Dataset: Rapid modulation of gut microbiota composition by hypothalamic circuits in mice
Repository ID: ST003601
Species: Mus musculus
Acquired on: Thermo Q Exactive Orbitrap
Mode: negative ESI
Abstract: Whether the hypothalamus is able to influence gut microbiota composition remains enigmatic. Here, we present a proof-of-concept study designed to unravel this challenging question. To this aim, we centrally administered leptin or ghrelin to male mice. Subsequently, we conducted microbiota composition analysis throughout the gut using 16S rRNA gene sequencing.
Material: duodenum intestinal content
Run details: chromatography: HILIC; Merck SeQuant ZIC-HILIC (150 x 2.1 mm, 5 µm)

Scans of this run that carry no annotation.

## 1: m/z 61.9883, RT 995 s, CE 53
61.9883 100

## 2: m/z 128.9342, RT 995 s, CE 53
54.7746 20
56.3289 20
80.1734 18
84.9438 100
86.6672 25
91.2285 23
91.9928 39
95.1801 22

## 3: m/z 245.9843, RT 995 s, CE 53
61.9883 100

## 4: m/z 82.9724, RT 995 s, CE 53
62.0444 100
71.0744 94

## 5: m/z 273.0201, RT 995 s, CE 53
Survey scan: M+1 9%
51.9885 20
68.9959 100
89.0249 57
91.9922 37
108.0597 25

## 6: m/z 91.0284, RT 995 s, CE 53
53.1748 70
58.4517 84
63.5425 76
65.3512 100
71.9354 96

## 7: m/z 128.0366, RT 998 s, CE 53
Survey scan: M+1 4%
56.1824 7
81.5915 8
84.2834 9
95.0558 7
104.4566 7
128.0367 100

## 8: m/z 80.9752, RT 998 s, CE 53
55.3118 83
58.5082 84
63.4174 93
64.7407 92
72.3252 100

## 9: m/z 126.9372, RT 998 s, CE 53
53.3538 9
56.1597 8
61.5038 9
66.6282 8
82.9465 100
86.8984 10

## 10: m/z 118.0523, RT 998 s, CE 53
52.4796 32
52.5348 31
62.2782 32
64.1914 32
72.0093 67
74.0250 100
118.0526 59

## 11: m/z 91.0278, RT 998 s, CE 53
56.3244 79
67.9961 95
88.6892 100

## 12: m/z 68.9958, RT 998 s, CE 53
60.1992 100

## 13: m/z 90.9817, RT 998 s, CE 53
54.4384 100
55.4300 98

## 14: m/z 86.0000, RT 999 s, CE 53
63.3300 47
69.9433 40
81.7814 45
82.5406 55
86.0004 100

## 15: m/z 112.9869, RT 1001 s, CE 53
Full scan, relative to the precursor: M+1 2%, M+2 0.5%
68.9958 100

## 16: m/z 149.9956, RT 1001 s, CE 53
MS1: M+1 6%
51.7981 52
69.3785 62
70.0192 59
89.9292 57
119.5228 67
131.2901 66
137.6526 74
149.9960 100

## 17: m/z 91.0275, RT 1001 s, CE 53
51.0970 82
52.3978 74
55.4473 90
55.9505 84
56.0853 96
70.4114 100
72.0101 82

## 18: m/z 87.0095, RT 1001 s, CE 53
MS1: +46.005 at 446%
57.0616 100

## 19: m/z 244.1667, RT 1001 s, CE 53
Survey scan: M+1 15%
53.5042 71
54.0850 80
55.2592 77
102.5918 100
133.2930 85
142.5617 83
171.1652 87
192.8721 100

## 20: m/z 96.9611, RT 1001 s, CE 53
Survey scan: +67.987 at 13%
78.9594 35
79.9578 37
91.9896 9
96.9611 100

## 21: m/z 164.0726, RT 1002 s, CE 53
54.4556 64
61.2942 62
63.4903 62
64.5765 68
67.5658 65
91.9902 100
100.4969 74
109.2304 70
110.7859 71
133.1049 72

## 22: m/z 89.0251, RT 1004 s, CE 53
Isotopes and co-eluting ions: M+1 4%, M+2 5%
53.0311 2
53.6348 2
58.7395 2
69.7907 2
71.1477 2
84.5793 3
87.1932 3
89.0251 100

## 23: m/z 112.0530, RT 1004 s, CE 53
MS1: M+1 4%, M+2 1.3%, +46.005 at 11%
54.5587 4
55.7882 4
58.9235 4
59.2230 4
62.1653 4
67.1249 4
72.4017 4
72.7171 4
91.9907 7
112.0531 100

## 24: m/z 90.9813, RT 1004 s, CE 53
64.0730 96
69.3358 100

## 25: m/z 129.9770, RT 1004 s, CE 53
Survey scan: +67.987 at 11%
57.3656 6
57.4663 7
61.9883 100
91.9918 10
116.7408 7

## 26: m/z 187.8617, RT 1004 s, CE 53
61.9883 100
67.0346 7
76.0543 9
81.9268 8
91.9919 12
99.9269 10
141.8693 70
159.8800 40
180.1796 9
187.8615 12

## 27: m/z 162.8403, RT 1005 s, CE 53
61.9883 39
85.0337 33
91.9933 43
162.8401 100

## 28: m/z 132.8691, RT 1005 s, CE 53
54.0278 15
68.9959 88
71.0141 72
91.9926 23
102.1321 21
115.0051 83
121.9365 18
132.8692 100

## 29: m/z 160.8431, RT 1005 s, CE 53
71.4844 27
90.5924 26
145.7333 25
160.8435 100

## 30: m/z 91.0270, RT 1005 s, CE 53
52.9431 100

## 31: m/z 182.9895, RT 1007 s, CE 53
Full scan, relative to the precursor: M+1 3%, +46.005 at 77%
68.9958 100
112.9871 24

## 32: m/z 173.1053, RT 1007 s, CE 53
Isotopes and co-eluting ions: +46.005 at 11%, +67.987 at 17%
91.9900 43
106.8446 24
131.0838 87
150.1003 26
154.9486 100

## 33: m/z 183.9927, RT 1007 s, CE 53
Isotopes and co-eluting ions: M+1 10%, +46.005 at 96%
68.9959 100
69.9993 45
71.0628 9
112.9875 14
113.9903 21
158.8253 10

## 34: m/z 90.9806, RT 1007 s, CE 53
51.4631 83
58.7393 92
70.5436 100
80.0714 98

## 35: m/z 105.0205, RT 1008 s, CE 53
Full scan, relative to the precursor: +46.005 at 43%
56.8433 18
59.0138 100
91.9912 22

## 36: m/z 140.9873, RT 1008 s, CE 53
51.9563 65
91.9910 100
93.0108 82
99.9207 74

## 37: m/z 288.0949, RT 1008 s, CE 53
57.9241 14
61.9883 100
78.0217 13
91.9882 12

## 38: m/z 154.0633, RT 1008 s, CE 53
51.0015 77
55.4444 82
55.5718 94
62.4557 100
91.8517 94

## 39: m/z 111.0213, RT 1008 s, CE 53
60.0250 59
87.1110 77
91.9931 69
111.0213 100

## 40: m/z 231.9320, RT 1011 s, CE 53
55.6796 21
55.8808 21
60.6459 25
62.8346 24
80.2403 25
91.9892 54
91.9942 31
99.9268 100
142.4262 24
186.7395 28

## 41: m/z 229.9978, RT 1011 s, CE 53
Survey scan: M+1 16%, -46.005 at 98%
57.0480 6
68.9958 100
69.9994 32
91.9910 25
112.9872 25
113.9903 14

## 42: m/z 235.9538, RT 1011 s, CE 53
61.9884 100
91.9916 8
214.9849 5
223.9771 5

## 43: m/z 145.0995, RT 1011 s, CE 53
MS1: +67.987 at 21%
54.3655 30
60.7999 35
80.2584 42
91.9901 100
140.1198 29
145.0996 62

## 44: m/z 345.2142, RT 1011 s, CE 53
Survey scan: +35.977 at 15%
55.0840 47
70.9491 47
78.9652 56
91.9878 100
91.9933 90
168.8979 48
199.0062 51

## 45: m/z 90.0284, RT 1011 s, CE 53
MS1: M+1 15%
85.6763 94
86.8340 100

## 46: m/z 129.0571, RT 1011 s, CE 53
50.3873 30
58.1009 28
66.1679 29
77.0096 34
84.9437 100

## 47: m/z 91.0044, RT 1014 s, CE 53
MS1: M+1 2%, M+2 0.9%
54.5647 78
58.8922 76
85.1505 92
89.4605 100

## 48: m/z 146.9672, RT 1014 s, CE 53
61.9883 100

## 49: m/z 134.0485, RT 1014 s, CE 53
63.0112 24
91.9920 29
107.0373 50
134.0486 100

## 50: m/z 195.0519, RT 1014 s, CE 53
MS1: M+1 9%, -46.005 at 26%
60.3087 57
75.0091 62
91.9908 100
100.4907 54
102.3171 63
108.8382 58
132.3841 51
149.9728 58
177.5403 56
178.2777 59

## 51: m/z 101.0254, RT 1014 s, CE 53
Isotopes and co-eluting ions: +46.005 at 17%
51.5105 43
70.6635 47
71.6618 44
91.9891 100
91.9939 68
92.1901 49

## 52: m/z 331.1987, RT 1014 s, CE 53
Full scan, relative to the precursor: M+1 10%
91.9927 96
132.0381 70
164.8015 79
308.1703 100

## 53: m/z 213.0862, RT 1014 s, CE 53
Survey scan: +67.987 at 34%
70.0131 38
91.9934 100
126.9431 51
145.0999 69
191.8459 49

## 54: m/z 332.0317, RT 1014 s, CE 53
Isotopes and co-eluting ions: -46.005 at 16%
85.4572 87
108.7354 100
121.5235 89
176.5662 93

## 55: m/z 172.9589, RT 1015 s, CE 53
51.0010 23
57.0171 19
76.9707 57
91.9895 31
131.0836 38
131.8510 25
154.9487 100

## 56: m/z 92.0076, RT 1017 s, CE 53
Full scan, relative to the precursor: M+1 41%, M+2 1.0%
50.2457 85
55.1115 91
56.5994 88
66.6156 98
67.0441 100
70.1468 97

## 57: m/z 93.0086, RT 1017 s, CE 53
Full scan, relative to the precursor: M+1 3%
52.4061 58
54.7299 62
55.0382 57
60.5396 54
62.3704 61
72.4608 72
73.8018 66
73.9855 62
83.3606 60
93.0103 100

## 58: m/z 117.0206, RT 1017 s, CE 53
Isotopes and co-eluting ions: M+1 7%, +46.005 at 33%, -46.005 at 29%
67.9206 11
69.8871 11
73.0297 100
91.9929 21
110.8754 12
117.0208 25

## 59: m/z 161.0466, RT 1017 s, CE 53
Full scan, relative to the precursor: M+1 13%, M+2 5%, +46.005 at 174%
52.1835 61
53.6959 60
57.3643 63
59.1190 70
73.0297 100
76.4625 66
85.8285 65
90.5269 71
91.9924 70

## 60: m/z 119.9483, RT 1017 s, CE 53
61.9883 100
69.2268 13
70.3361 15
73.9937 14
78.0504 14
80.4282 14
80.6031 15
86.5571 17
90.3205 14
94.4111 14

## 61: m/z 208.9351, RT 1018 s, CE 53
51.7137 33
58.7070 30
63.8777 32
64.7733 29
66.9612 28
91.9520 33
91.9892 100
121.4194 34
128.2199 35

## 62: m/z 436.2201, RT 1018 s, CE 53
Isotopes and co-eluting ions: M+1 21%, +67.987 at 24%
88.0414 82
88.0950 100
117.0351 84
119.0517 79
308.8608 86

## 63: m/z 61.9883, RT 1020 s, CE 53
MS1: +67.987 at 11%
61.9883 100

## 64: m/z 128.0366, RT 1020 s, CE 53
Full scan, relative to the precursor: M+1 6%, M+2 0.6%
60.3777 10
62.5544 11
71.0733 9
91.9907 28
128.0367 100

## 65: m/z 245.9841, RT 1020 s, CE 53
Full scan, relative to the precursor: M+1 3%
61.9883 100

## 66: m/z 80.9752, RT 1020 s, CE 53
59.7049 100
70.8182 97

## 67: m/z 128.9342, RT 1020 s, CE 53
54.5464 15
56.3742 19
67.7795 19
73.6101 17
84.9436 100
91.9880 21
91.9928 36
107.5249 24
110.5862 22

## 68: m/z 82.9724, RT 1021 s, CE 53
68.2018 91
79.7332 87
80.6291 100

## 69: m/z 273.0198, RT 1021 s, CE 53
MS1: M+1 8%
68.9959 100
86.9022 25
89.0247 48
91.9906 40

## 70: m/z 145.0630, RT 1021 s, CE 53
74.5388 67
78.1124 67
91.9925 100
97.5787 65
131.4468 67

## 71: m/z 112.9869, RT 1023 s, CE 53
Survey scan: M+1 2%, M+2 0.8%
68.9958 100

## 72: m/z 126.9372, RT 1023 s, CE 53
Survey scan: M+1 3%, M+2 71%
60.2852 10
61.2396 10
66.6085 12
77.6834 15
82.9465 100
84.1257 12
84.6711 12

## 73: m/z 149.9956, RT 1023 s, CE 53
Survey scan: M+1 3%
70.6771 57
74.8980 68
91.9911 78
149.9964 100

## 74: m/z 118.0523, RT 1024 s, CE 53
72.0093 47
74.0251 100
101.1236 31
118.0522 83

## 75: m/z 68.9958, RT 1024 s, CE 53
60.1507 100
62.4044 92
63.4629 91

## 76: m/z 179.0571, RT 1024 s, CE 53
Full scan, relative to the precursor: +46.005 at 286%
53.4567 39
59.0139 100
61.6124 38
63.3150 41
72.1917 44
78.0076 44
78.7053 40
80.3763 49
91.9899 54
166.2216 54

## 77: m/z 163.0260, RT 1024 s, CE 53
50.0799 38
61.9884 100
65.9777 39
67.0467 39
83.9613 56
91.9892 56
113.0520 47

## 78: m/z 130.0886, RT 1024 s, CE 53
61.9883 100
66.9567 4
88.0410 6
118.9473 5

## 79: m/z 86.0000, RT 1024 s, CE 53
51.5352 36
61.0397 37
62.0291 38
72.8121 34
80.8148 40
83.3276 36
86.0003 100

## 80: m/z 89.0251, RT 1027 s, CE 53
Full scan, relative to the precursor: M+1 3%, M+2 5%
51.0522 2
57.2716 2
59.1896 2
68.1419 2
71.0140 3
89.0250 100

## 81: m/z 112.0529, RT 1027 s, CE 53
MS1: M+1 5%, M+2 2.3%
70.8243 4
72.2739 5
82.6104 5
89.4941 5
91.9906 9
96.3428 5
112.0530 100

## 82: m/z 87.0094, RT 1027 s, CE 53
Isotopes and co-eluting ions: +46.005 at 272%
51.4484 76
57.3084 87
59.7937 93
61.2541 91
61.8216 86
85.0010 88
87.0096 100

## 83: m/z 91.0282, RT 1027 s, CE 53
60.1365 91
66.0303 93
68.7448 95
72.8031 100

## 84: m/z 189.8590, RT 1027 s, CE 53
54.9141 13
59.9718 13
61.9883 100
68.9408 14
91.9904 53
143.8667 67
161.8772 61

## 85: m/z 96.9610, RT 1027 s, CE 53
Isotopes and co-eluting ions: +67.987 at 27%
66.7296 5
76.7418 6
78.9593 32
79.9576 29
96.9609 100

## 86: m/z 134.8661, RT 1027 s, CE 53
65.0146 44
66.0100 18
77.9822 14
89.0251 42
92.0262 100
134.8670 75

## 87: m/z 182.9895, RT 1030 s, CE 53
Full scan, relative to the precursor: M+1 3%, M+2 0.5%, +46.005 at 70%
68.9958 100
112.9871 26

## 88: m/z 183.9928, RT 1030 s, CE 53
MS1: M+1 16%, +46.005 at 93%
68.9959 100
69.9994 31
75.0057 8
91.9934 13
113.9903 22
124.8736 9

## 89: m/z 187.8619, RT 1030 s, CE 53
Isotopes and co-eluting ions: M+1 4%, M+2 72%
52.5663 10
57.5098 10
61.9884 100
66.7016 9
69.3544 9
86.7295 10
91.3057 11
141.8696 68
159.8801 52

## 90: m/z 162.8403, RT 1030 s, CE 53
52.6048 27
60.2601 25
61.9885 40
63.1839 29
162.8404 100

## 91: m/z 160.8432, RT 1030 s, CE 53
53.3934 25
58.4088 32
63.4647 26
73.0295 28
108.5546 27
111.5698 27
117.7179 29
127.3315 29
154.4958 30
160.8435 100

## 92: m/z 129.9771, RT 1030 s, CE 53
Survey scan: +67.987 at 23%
50.3478 5
54.4419 5
57.6940 5
61.9883 100
84.3455 5
85.5082 6
122.8069 6

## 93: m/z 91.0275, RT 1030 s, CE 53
57.0243 86
57.8799 100
60.4016 96
65.6255 96
72.8917 93

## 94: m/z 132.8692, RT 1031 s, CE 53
68.9959 100
71.0140 53
79.1109 18
91.9918 29
95.0566 19
115.0052 69
121.0156 20
132.8692 90

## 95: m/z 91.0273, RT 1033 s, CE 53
50.2632 93
50.6687 93
50.6928 100
51.0682 75
60.2956 92
77.6210 89
79.5376 98
88.1812 97

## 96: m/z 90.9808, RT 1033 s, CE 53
55.1951 86
86.2748 100

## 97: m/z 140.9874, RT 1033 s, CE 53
67.0845 76
94.2466 88
126.6278 100
132.5072 95

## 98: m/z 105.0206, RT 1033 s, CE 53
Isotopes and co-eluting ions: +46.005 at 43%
50.8100 9
53.9845 9
59.0138 100
69.4996 10

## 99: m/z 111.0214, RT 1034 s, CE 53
53.8115 32
67.8336 31
111.0215 100

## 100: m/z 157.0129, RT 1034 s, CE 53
89.0250 100
91.9922 66
131.5459 46
143.2728 50

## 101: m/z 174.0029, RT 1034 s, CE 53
61.9883 100
91.9890 24
122.1433 21
140.8692 25
154.1146 25

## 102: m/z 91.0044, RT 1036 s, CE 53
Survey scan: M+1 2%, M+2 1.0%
55.6336 64
56.3560 80
65.7183 66
68.3979 96
74.7196 84
79.2106 75
84.1543 100

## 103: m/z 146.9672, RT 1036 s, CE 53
61.9883 100

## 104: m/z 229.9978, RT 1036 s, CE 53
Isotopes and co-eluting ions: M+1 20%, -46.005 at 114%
68.9959 100
69.9995 34
112.9873 27
113.9908 14
145.0813 9
177.1872 9
196.2211 8
197.0080 9
217.2414 9

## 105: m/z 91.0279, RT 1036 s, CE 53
53.6198 91
62.6267 100
62.8577 99

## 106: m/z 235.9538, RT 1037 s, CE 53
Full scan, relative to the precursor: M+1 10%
61.9883 100
70.2094 7
80.2657 6
86.7273 7
112.1299 6
120.3841 7
140.3342 8
141.0970 7
150.7012 7
163.6515 8

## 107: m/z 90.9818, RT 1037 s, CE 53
52.4542 71
53.8208 67
58.0401 81
65.6439 77
69.0029 71
81.4275 77
84.4775 100

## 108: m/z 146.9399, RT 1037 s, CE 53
61.9883 100

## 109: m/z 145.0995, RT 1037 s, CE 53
56.3587 37
60.0931 39
72.9638 41
77.3744 41
91.9911 100
125.7055 47
137.7000 45
145.0988 59

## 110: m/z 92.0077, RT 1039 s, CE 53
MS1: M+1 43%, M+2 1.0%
65.5161 90
73.0248 100
74.3106 85
75.4495 85
75.4541 93

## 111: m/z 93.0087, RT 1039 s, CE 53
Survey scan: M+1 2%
54.5616 80
70.3934 90
87.8057 100

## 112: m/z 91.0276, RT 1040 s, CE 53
74.4324 100
78.5724 94

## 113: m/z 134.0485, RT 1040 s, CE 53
61.8931 14
62.9959 15
92.0263 22
107.0378 54
111.1188 18
134.0490 100

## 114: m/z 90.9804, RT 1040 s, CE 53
52.2333 84
58.9049 89
69.5234 100
70.8198 80

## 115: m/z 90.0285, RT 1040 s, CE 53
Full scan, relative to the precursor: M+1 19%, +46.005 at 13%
57.1309 57
57.4962 67
57.7661 68
62.8960 61
63.7447 70
64.9182 64
80.7858 63
81.5385 73
86.5474 68
90.0286 100

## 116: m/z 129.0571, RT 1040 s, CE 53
58.6431 16
59.0067 18
67.5748 17
79.2017 17
84.2405 17
84.9438 100
91.9922 31

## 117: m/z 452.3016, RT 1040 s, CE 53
55.9668 41
62.9081 44
91.9885 62
91.9934 100
361.0865 57
440.9848 58

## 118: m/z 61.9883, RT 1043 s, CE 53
61.9883 100
